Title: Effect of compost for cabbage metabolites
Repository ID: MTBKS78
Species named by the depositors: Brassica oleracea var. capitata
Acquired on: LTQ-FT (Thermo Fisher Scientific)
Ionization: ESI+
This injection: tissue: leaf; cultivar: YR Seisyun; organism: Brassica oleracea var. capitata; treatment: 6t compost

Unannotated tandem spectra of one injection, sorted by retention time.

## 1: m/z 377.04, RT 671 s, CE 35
307.97 | 30;
308.98 | 100

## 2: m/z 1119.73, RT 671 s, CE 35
928.96 | 61;
939.38 | 56;
1091.87 | 100

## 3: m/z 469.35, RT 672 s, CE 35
280.21 | 49;
306.98 | 36;
316.28 | 43;
337.20 | 44;
356.65 | 36;
401.52 | 66;
407.81 | 55;
423.48 | 87;
450.90 | 100;
452.08 | 66

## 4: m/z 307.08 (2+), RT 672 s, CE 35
130.16 | 100;
242.72 | 34;
269.61 | 27;
275.61 | 48;
276.23 | 10;
298.68 | 90;
355.09 | 91;
409.16 | 13;
484.10 | 55;
538.17 | 17

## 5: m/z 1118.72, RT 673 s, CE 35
648.55 | 100;
1031.53 | 90

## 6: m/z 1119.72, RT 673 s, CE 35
1057.94 | 73;
1091.73 | 100

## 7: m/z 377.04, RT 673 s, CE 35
307.98 | 32;
308.99 | 100

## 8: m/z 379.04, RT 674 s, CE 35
309.98 | 31;
310.99 | 100

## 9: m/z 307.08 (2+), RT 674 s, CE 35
130.13 | 87;
242.75 | 30;
269.60 | 38;
275.69 | 57;
298.59 | 84;
299.22 | 11;
355.10 | 100;
409.22 | 12;
484.07 | 67;
538.14 | 17

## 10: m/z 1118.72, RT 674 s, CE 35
675.91 | 50;
1110.37 | 100

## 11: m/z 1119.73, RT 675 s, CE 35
548.53 | 69;
878.48 | 17;
1000.85 | 25;
1091.39 | 100

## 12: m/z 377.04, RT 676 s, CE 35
308.01 | 30;
309.00 | 100
